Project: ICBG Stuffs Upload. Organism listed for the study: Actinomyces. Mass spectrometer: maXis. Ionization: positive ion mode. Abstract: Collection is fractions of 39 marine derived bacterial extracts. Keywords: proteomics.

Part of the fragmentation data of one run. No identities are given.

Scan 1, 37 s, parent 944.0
peaks = [(632.3,38),(670.3,22),(882.0,5),(902.0,30),(908.5,25),(927.3,27),(944.0,95),(944.0,100)]

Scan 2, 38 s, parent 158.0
peaks = [(70.0,23),(89.0,33),(98.0,32),(107.0,50),(110.1,28),(116.0,23),(116.9,48),(117.0,31),(124.9,23),(125.0,33),(125.5,28),(126.0,47),(127.8,27),(134.0,100),(134.5,42),(134.9,38),(135.5,27),(138.9,24),(143.0,25),(143.5,29),(149.9,23),(154.9,23)]

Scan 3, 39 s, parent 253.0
peaks = [(61.0,19),(61.5,21),(82.9,21),(86.8,20),(121.0,19),(127.9,23),(131.9,19),(166.3,18),(173.0,19),(178.3,20),(178.9,20),(180.9,21),(185.9,20),(198.9,100),(200.4,20),(216.9,83),(222.9,19),(226.6,19),(233.6,22),(234.9,100),(252.7,19),(253.0,34)]

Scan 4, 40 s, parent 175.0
peaks = [(55.2,25),(95.6,28),(100.0,28),(102.2,35),(106.6,24),(114.0,29),(116.9,24),(117.4,24),(120.9,26),(121.9,24),(127.0,34),(130.9,28),(132.0,26),(134.9,30),(139.0,100),(139.9,26),(155.0,27),(155.5,41),(157.0,52),(158.0,22),(173.0,34),(175.0,57)]

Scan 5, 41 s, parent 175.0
peaks = [(47.0,21),(97.7,22),(114.0,25),(116.0,25),(116.9,23),(117.0,23),(120.9,52),(122.9,19),(125.0,26),(125.5,22),(126.0,21),(134.0,25),(134.9,30),(139.0,59),(143.8,19),(145.0,20),(152.8,27),(157.0,100),(159.0,19),(165.5,21),(173.5,25),(175.0,59)]

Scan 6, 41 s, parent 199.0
peaks = [(77.7,21),(105.1,24),(107.0,27),(117.0,27),(120.9,25),(121.0,34),(121.0,28),(133.8,21),(139.0,100),(139.9,23),(141.0,64),(143.4,21),(153.5,20),(157.0,38),(158.0,21),(159.0,43),(161.1,27),(175.0,44),(176.0,23),(177.0,28),(181.1,25),(195.0,23)]

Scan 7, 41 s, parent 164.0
peaks = [(66.9,18),(89.0,33),(98.0,25),(98.5,25),(99.0,21),(107.0,24),(116.0,23),(116.0,21),(116.5,19),(116.9,31),(118.9,17),(121.9,18),(122.9,19),(124.0,24),(125.0,45),(133.0,20),(134.0,100),(134.5,13),(134.9,17),(135.5,25),(140.0,25),(143.0,29)]

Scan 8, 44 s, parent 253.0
peaks = [(54.1,19),(99.8,20),(101.1,24),(115.1,22),(130.9,21),(134.9,25),(138.5,22),(139.9,23),(167.9,23),(168.9,20),(174.9,19),(175.0,21),(180.7,19),(180.9,20),(181.9,22),(198.9,100),(199.9,30),(200.9,22),(216.9,64),(229.2,23),(234.9,91),(236.9,23)]

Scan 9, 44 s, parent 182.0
peaks = [(70.7,26),(75.7,32),(81.9,16),(86.1,17),(97.7,27),(98.0,32),(105.4,26),(107.0,99),(107.5,36),(114.0,37),(116.9,33),(125.0,100),(126.0,31),(127.0,19),(134.0,62),(134.9,32),(139.0,26),(143.5,34),(153.0,36),(157.0,32),(164.0,46),(169.0,28)]

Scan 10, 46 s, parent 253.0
peaks = [(47.3,13),(117.0,11),(136.8,12),(158.9,14),(171.9,10),(173.0,10),(180.9,15),(183.9,10),(198.9,71),(200.9,10),(204.9,11),(208.9,18),(214.9,13),(216.9,36),(217.9,12),(218.9,25),(222.9,14),(230.9,11),(235.0,100),(236.0,11),(236.9,11),(253.0,17)]

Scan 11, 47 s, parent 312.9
peaks = [(95.8,21),(152.8,20),(152.9,17),(156.9,19),(157.9,18),(162.9,16),(198.9,23),(224.4,22),(234.4,22),(238.9,19),(242.9,16),(252.9,18),(258.9,26),(260.9,17),(262.4,16),(269.9,18),(276.9,100),(290.9,17),(292.4,19),(292.9,21),(294.9,36),(312.9,16)]

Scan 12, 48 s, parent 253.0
peaks = [(117.0,19),(139.0,16),(143.0,19),(154.6,19),(156.9,17),(157.0,17),(175.0,27),(176.3,20),(180.9,23),(180.9,18),(183.9,19),(191.9,16),(193.0,17),(197.4,15),(198.9,49),(199.9,27),(200.9,16),(216.9,64),(233.0,17),(234.9,100),(236.0,16),(253.0,15)]

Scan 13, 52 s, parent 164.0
peaks = [(83.7,18),(85.4,18),(89.0,52),(92.3,20),(98.0,20),(106.9,21),(107.0,29),(108.0,20),(116.9,27),(120.9,19),(121.0,21),(125.0,100),(125.1,18),(133.1,18),(134.0,67),(136.0,24),(138.0,20),(144.5,30),(146.0,21),(146.9,24),(148.9,21),(157.0,19)]

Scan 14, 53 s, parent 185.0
peaks = [(88.8,29),(98.0,46),(99.0,24),(103.0,29),(107.0,39),(116.0,46),(121.0,22),(123.0,24),(125.0,100),(134.0,89),(134.9,22),(135.0,48),(139.0,23),(140.0,23),(143.0,26),(143.5,24),(145.5,27),(155.0,27),(157.0,34),(164.0,25),(175.0,29),(175.0,48)]

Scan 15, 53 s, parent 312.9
peaks = [(144.1,33),(156.9,27),(173.0,35),(183.9,25),(207.0,28),(214.9,26),(218.9,29),(221.9,33),(223.9,37),(225.1,27),(243.4,31),(246.2,39),(257.1,26),(260.9,26),(263.9,31),(270.9,35),(276.9,100),(277.9,56),(286.9,35),(290.9,29),(294.9,76),(296.9,27)]

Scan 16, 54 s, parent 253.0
peaks = [(50.3,18),(61.5,18),(121.0,16),(128.6,22),(134.9,19),(141.0,19),(157.0,15),(163.9,17),(178.9,17),(180.5,18),(180.9,34),(183.9,15),(183.9,19),(197.4,16),(198.9,60),(199.9,19),(216.9,82),(217.9,15),(218.9,15),(234.9,100),(236.0,27),(236.9,16)]

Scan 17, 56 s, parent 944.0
peaks = [(404.3,4),(628.7,19),(651.8,9),(724.3,9),(767.8,13),(770.7,42),(786.0,6),(802.2,8),(926.0,7),(938.0,9),(938.3,14),(942.5,35),(944.0,100),(944.1,15)]

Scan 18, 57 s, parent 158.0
peaks = [(57.5,30),(80.9,31),(82.0,34),(89.0,64),(98.0,35),(99.0,41),(107.0,54),(116.0,72),(116.5,41),(116.9,64),(117.0,37),(120.9,36),(123.0,39),(125.0,60),(125.5,37),(129.0,37),(134.0,100),(135.0,69),(138.9,39),(143.0,59),(145.5,43),(153.9,39)]

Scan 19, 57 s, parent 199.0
peaks = [(69.6,26),(80.2,26),(83.9,23),(89.9,26),(95.8,23),(111.0,26),(123.0,26),(134.9,24),(135.9,23),(139.0,47),(140.8,29),(141.0,37),(141.6,26),(151.0,22),(153.0,27),(156.5,22),(157.0,52),(158.0,23),(160.5,25),(161.9,24),(175.0,100),(177.0,28)]

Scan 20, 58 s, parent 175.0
peaks = [(75.3,17),(88.9,18),(98.0,22),(116.5,23),(120.9,39),(125.1,17),(125.5,26),(133.9,20),(134.0,21),(134.9,17),(138.9,100),(140.0,21),(140.0,17),(141.0,21),(141.0,23),(145.9,25),(147.0,30),(152.9,21),(157.0,56),(159.0,20),(161.3,26),(175.0,40)]

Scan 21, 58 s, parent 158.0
peaks = [(89.0,32),(95.1,16),(99.1,15),(107.0,15),(108.0,15),(116.0,20),(116.5,22),(117.9,16),(125.0,16),(126.0,20),(132.0,20),(134.0,100),(134.5,26),(134.9,21),(135.0,20),(138.0,22),(140.0,18),(143.0,25),(143.5,18),(144.0,24),(145.0,18),(152.9,15)]

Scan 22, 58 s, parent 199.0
peaks = [(55.3,19),(62.1,23),(63.8,20),(104.0,22),(116.9,23),(121.0,44),(123.9,24),(131.0,21),(138.0,20),(139.0,38),(141.0,41),(151.0,25),(154.6,23),(156.0,20),(157.0,30),(157.0,92),(158.0,25),(171.0,22),(175.0,100),(175.0,21),(177.0,28),(178.9,20)]

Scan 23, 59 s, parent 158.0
peaks = [(50.1,27),(80.5,22),(87.4,27),(89.0,30),(90.0,31),(98.0,100),(98.5,27),(107.0,24),(107.0,21),(112.0,20),(116.0,52),(116.9,26),(117.0,22),(118.0,23),(118.0,26),(125.0,19),(134.0,34),(134.5,20),(134.9,41),(143.0,82),(149.9,23),(153.0,25)]

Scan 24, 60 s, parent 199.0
peaks = [(56.1,19),(102.0,27),(102.5,21),(115.0,22),(116.9,21),(123.0,40),(134.9,26),(139.0,100),(140.0,36),(140.9,21),(141.0,30),(142.0,22),(153.9,20),(157.0,65),(157.1,21),(158.0,26),(159.0,26),(167.0,22),(174.5,24),(175.0,86),(177.1,21),(184.5,21)]

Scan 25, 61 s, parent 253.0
peaks = [(58.3,22),(68.7,18),(74.0,19),(75.1,18),(77.7,16),(111.8,17),(150.5,16),(167.0,16),(180.9,25),(185.1,19),(198.6,19),(198.9,79),(200.9,16),(200.9,16),(202.9,19),(203.9,19),(212.9,16),(216.9,78),(218.9,24),(235.0,100),(235.9,21),(236.9,23)]

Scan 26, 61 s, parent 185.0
peaks = [(51.3,20),(57.2,23),(89.0,20),(90.0,24),(98.0,42),(99.0,23),(100.9,19),(101.0,20),(107.0,21),(107.5,29),(107.5,25),(113.0,21),(116.0,22),(125.0,45),(133.8,23),(134.0,100),(134.5,23),(136.0,20),(139.0,29),(143.0,21),(154.9,21),(157.0,20)]

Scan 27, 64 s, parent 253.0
peaks = [(64.0,16),(78.7,21),(99.2,23),(105.1,15),(121.0,18),(122.2,18),(123.7,16),(154.9,19),(158.9,15),(165.8,17),(167.9,18),(191.9,18),(197.9,24),(198.9,44),(200.9,30),(216.9,75),(217.9,15),(222.1,19),(234.9,100),(235.9,28),(238.9,15),(242.4,17)]

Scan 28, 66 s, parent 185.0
peaks = [(65.9,23),(98.0,35),(98.0,27),(98.5,25),(107.0,56),(113.8,29),(116.0,76),(125.0,22),(125.5,24),(126.0,34),(129.9,29),(134.0,100),(134.5,44),(134.9,32),(137.0,28),(142.0,22),(143.0,26),(155.0,28),(164.5,23),(171.0,27),(173.0,54),(179.0,27)]

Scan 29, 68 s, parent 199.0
peaks = [(53.3,16),(82.7,17),(102.5,19),(107.0,16),(116.9,19),(122.0,16),(123.0,16),(127.0,16),(132.0,17),(139.0,54),(141.0,21),(149.9,17),(150.0,19),(153.0,28),(154.9,16),(157.0,94),(158.0,29),(159.0,28),(168.9,30),(175.0,100),(176.5,18),(176.9,18)]

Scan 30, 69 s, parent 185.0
peaks = [(67.8,21),(90.0,32),(98.0,22),(98.0,24),(100.9,26),(114.0,21),(116.0,39),(116.5,21),(116.9,24),(118.9,24),(125.0,44),(134.0,100),(135.0,22),(143.0,24),(143.5,22),(146.0,27),(153.0,21),(155.5,26),(173.0,23),(175.0,37),(175.0,37),(185.0,23)]

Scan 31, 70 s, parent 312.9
peaks = [(90.3,45),(170.9,38),(186.9,33),(187.4,38),(188.1,39),(198.9,51),(202.9,33),(214.9,39),(220.9,41),(250.5,44),(258.9,41),(258.9,38),(259.9,47),(260.9,43),(269.9,41),(276.9,100),(277.9,37),(286.9,39),(290.9,40),(294.9,87),(295.9,61),(299.9,60)]

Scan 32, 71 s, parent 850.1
peaks = [(131.4,32),(186.0,23),(311.8,27),(318.9,19),(319.9,22),(360.4,25),(419.9,32),(430.3,22),(451.9,25),(543.3,15),(557.8,16),(564.0,26),(567.8,16),(620.8,19),(662.6,15),(694.1,13),(696.0,21),(696.0,20),(802.8,18),(808.0,100),(809.0,34),(848.5,17)]

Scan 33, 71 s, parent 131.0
peaks = [(102.5,95),(116.9,100),(128.2,85)]

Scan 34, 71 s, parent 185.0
peaks = [(46.6,28),(58.6,25),(68.1,29),(98.0,55),(98.5,30),(107.0,47),(112.5,25),(116.0,97),(116.5,25),(121.0,24),(125.0,59),(132.9,27),(134.0,65),(134.9,50),(136.0,26),(143.0,100),(144.0,27),(153.0,28),(155.0,26),(164.0,57),(171.0,34),(185.0,24)]

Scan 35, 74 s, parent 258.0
peaks = [(87.8,52),(93.1,49),(98.0,35),(146.5,57),(164.0,52),(172.9,49),(173.0,59),(175.0,49),(197.9,33),(198.0,57),(198.9,53),(199.4,44),(199.9,40),(200.9,85),(201.9,52),(208.9,41),(216.9,41),(218.0,48),(234.9,40),(236.9,67),(237.9,100),(253.0,46)]

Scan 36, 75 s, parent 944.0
peaks = [(286.9,4),(550.2,11),(556.3,21),(566.7,10),(584.9,9),(648.8,13),(762.6,8),(822.4,11),(847.1,13),(882.6,13),(902.0,6),(922.0,23),(943.8,6),(944.0,100),(944.1,15)]

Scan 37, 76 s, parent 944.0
peaks = [(62.1,13),(172.8,75),(282.5,41),(451.5,42),(543.9,33),(546.0,28),(566.0,36),(568.6,17),(669.2,45),(673.1,20),(705.7,28),(733.7,38),(772.7,30),(801.2,26),(817.7,39),(833.9,25),(908.5,31),(924.6,34),(928.2,15),(930.8,20),(944.0,100),(944.2,25)]

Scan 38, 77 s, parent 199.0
peaks = [(58.0,24),(61.5,22),(75.1,19),(92.7,22),(96.9,21),(102.0,18),(104.9,18),(116.0,20),(121.0,100),(123.0,20),(135.0,18),(139.0,56),(140.9,18),(142.0,23),(157.0,32),(160.0,19),(162.9,18),(167.0,20),(175.0,56),(176.0,18),(176.0,27),(193.0,20)]

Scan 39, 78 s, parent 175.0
peaks = [(61.2,29),(63.0,34),(89.0,36),(106.0,34),(110.9,32),(116.0,32),(121.0,49),(128.1,33),(134.0,58),(134.5,36),(135.0,29),(137.0,29),(139.0,34),(141.0,28),(145.5,30),(146.9,30),(151.0,27),(153.0,33),(157.0,100),(159.0,88),(173.0,28),(175.0,69)]

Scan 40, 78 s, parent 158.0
peaks = [(89.0,20),(99.0,19),(100.9,20),(105.2,21),(107.0,26),(107.0,26),(116.0,20),(116.9,22),(117.0,41),(125.0,58),(125.5,39),(134.0,100),(134.9,21),(134.9,33),(135.0,24),(135.4,25),(135.9,20),(143.0,64),(148.9,20),(150.0,19),(153.0,33),(154.0,21)]

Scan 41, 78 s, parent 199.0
peaks = [(61.8,21),(70.4,21),(93.9,20),(95.5,23),(101.0,21),(116.0,18),(122.9,35),(134.9,22),(139.0,49),(141.0,100),(142.0,18),(157.0,42),(157.0,32),(157.7,23),(158.0,18),(158.2,19),(160.0,43),(171.0,31),(175.0,42),(176.0,21),(184.9,18),(193.0,18)]

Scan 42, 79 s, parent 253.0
peaks = [(73.6,14),(118.0,15),(127.9,18),(160.9,15),(164.0,15),(167.9,15),(177.9,16),(180.9,18),(185.9,15),(198.9,61),(199.1,17),(199.9,27),(200.9,15),(205.9,16),(216.7,17),(216.9,64),(217.9,15),(218.9,19),(231.7,15),(234.9,100),(236.9,24),(252.9,27)]

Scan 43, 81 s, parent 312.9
peaks = [(87.6,26),(107.9,28),(129.6,25),(158.9,23),(172.6,26),(200.1,27),(210.9,25),(212.9,29),(215.9,29),(229.8,25),(232.9,46),(241.6,22),(257.4,28),(258.9,37),(259.9,33),(261.9,32),(263.9,24),(276.9,25),(291.9,30),(294.9,100),(295.0,27),(295.9,31)]

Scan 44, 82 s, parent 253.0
peaks = [(71.3,15),(77.1,15),(99.2,12),(157.0,27),(160.9,15),(166.4,16),(180.9,16),(198.9,32),(208.9,14),(210.9,13),(214.9,14),(216.9,56),(220.9,13),(225.9,14),(230.9,15),(232.4,16),(234.9,100),(235.0,29),(237.0,26),(242.9,14),(250.4,16),(252.9,32)]

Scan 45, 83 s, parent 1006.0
peaks = [(177.1,58),(244.7,19),(365.1,43),(509.9,31),(525.9,42),(768.2,52),(770.0,36),(779.1,40),(780.8,38),(789.2,31),(790.0,22),(813.6,61),(855.9,34),(872.0,27),(876.0,27),(902.0,22),(904.6,25),(923.1,24),(944.0,100),(945.0,39),(1006.0,48),(1006.3,33)]

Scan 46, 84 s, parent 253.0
peaks = [(87.2,25),(90.2,20),(91.0,16),(105.0,16),(108.1,17),(165.9,17),(179.9,17),(180.9,55),(183.9,17),(193.0,16),(195.9,18),(196.9,19),(198.9,57),(200.4,23),(200.9,21),(203.9,20),(209.9,24),(216.9,56),(234.9,100),(236.9,30),(239.9,16),(253.0,40)]

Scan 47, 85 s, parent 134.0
peaks = [(89.0,52),(98.0,9),(107.0,72),(109.0,34),(116.9,41),(125.0,100),(134.0,55),(134.1,15)]

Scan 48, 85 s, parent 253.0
peaks = [(64.9,14),(77.1,14),(125.9,13),(155.0,15),(161.1,14),(164.4,15),(169.9,14),(175.0,14),(180.9,23),(183.5,14),(187.4,14),(194.9,15),(198.9,100),(200.9,16),(216.9,34),(230.9,16),(231.0,15),(235.0,44),(236.0,17),(236.9,33),(253.0,21),(253.0,20)]

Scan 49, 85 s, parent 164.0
peaks = [(60.0,24),(88.9,50),(98.0,25),(98.5,25),(107.0,25),(116.0,100),(116.5,26),(119.9,20),(125.0,41),(129.0,21),(134.0,42),(134.5,20),(134.9,60),(136.0,17),(136.9,41),(143.0,73),(143.5,18),(144.0,24),(146.0,21),(155.5,22),(157.0,40),(164.0,18)]

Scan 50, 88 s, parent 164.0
peaks = [(63.4,52),(89.0,100),(98.0,55),(98.5,52),(107.0,48),(113.0,51),(116.0,53),(116.5,56),(116.9,53),(121.0,34),(125.0,53),(126.0,48),(131.0,46),(134.0,61),(134.9,37),(135.5,46),(143.0,59),(145.3,20),(146.4,55),(152.9,48),(157.0,38),(164.0,56)]

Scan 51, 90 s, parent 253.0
peaks = [(55.2,21),(116.9,20),(132.9,19),(134.7,17),(155.0,21),(156.2,17),(158.0,18),(173.5,18),(175.0,18),(180.9,21),(184.8,21),(198.9,96),(207.4,23),(208.9,20),(209.9,33),(216.9,61),(230.9,18),(234.9,100),(236.0,34),(236.9,23),(253.0,29),(253.0,19)]

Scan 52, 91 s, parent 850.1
peaks = [(161.0,24),(218.0,27),(333.2,21),(431.9,36),(461.0,26),(495.3,39),(522.8,29),(605.0,32),(656.0,18),(660.7,25),(676.0,33),(678.0,11),(750.7,18),(786.8,21),(790.0,28),(808.0,100),(809.0,23),(809.0,32),(809.7,10),(810.0,24),(810.0,37),(813.1,27)]

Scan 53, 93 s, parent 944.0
peaks = [(105.2,20),(372.2,3),(372.7,6),(424.4,4),(424.5,16),(564.7,16),(646.2,9),(678.0,10),(688.7,10),(691.7,12),(738.0,11),(745.8,5),(754.0,9),(819.3,21),(826.1,19),(886.0,15),(902.0,12),(944.0,100),(944.1,15),(944.2,19)]

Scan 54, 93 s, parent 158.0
peaks = [(46.5,34),(89.0,38),(98.0,75),(107.0,74),(108.0,39),(116.0,60),(116.5,43),(116.9,60),(125.0,100),(125.5,41),(126.0,34),(127.0,37),(134.0,61),(134.5,38),(134.9,77),(135.0,39),(138.9,38),(143.0,38),(143.5,35),(144.0,49),(153.0,44),(156.0,35)]

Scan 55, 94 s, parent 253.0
peaks = [(46.9,13),(67.4,13),(77.0,12),(108.2,12),(133.9,13),(134.9,16),(136.4,13),(139.0,14),(156.3,14),(157.0,15),(174.0,14),(176.9,17),(180.9,25),(198.9,61),(200.9,14),(204.9,14),(210.0,16),(216.9,60),(217.9,13),(234.8,13),(234.9,100),(235.9,14)]

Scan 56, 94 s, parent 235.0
peaks = [(103.0,28),(135.0,37),(149.6,38),(151.0,39),(165.9,41),(168.9,54),(175.0,37),(176.0,32),(178.9,38),(184.9,34),(196.9,29),(198.9,30),(199.9,46),(200.9,29),(201.4,32),(206.9,28),(208.9,42),(209.5,34),(216.9,49),(219.0,29),(234.9,100),(235.0,32)]

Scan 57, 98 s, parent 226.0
peaks = [(98.0,54),(101.9,48),(105.0,50),(107.8,36),(118.9,37),(132.9,34),(139.0,95),(142.0,31),(154.0,47),(155.9,44),(157.0,95),(167.0,100),(175.0,85),(175.9,14),(179.1,30),(185.0,31),(196.9,31),(203.9,38),(204.9,20),(213.9,34)]

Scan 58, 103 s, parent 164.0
peaks = [(80.0,3),(89.0,41),(98.0,25),(107.0,37),(114.0,35),(116.0,31),(116.0,15),(116.9,22),(118.0,31),(125.0,100),(126.5,34),(132.9,27),(133.2,12),(134.0,41),(134.1,12),(134.9,22),(135.0,31),(143.0,37),(151.0,8),(164.0,33)]

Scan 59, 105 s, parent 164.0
peaks = [(55.4,37),(71.2,28),(89.0,10),(89.5,24),(98.0,24),(103.0,18),(107.0,38),(116.0,29),(116.9,14),(117.9,12),(125.0,24),(125.2,7),(125.5,52),(125.7,6),(134.0,100),(134.5,29),(134.9,30),(137.8,9),(138.0,19),(143.0,26),(153.0,31),(157.0,30)]

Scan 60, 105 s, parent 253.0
peaks = [(51.0,18),(77.4,17),(87.5,17),(98.0,18),(165.9,22),(173.0,23),(178.9,19),(180.9,30),(182.7,27),(182.9,25),(190.1,18),(198.8,18),(198.9,84),(199.9,30),(200.9,30),(203.9,17),(208.9,41),(211.9,20),(216.9,100),(218.9,18),(234.9,76),(240.9,18)]

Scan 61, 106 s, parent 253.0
peaks = [(83.1,18),(85.0,23),(96.9,18),(137.0,21),(150.9,18),(167.9,18),(168.9,17),(192.4,23),(197.0,17),(198.9,89),(199.9,18),(206.9,17),(208.9,25),(209.9,19),(212.2,17),(216.9,100),(217.4,17),(217.9,30),(230.9,58),(234.9,79),(236.9,19),(253.0,28)]

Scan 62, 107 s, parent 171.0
peaks = [(50.6,12),(53.0,27),(61.0,32),(73.3,30),(102.7,4),(103.0,25),(108.0,28),(112.0,45),(116.9,30),(134.9,100),(135.2,8),(139.1,64),(153.0,24),(155.0,17),(171.0,23)]

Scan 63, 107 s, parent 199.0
peaks = [(88.4,27),(105.0,28),(106.6,27),(107.0,27),(117.9,32),(121.0,48),(122.9,72),(132.0,32),(132.3,34),(134.9,34),(139.0,43),(139.0,45),(141.0,100),(144.1,34),(153.0,32),(157.0,52),(158.0,30),(159.0,28),(166.8,33),(170.1,37),(175.0,91),(177.0,55)]
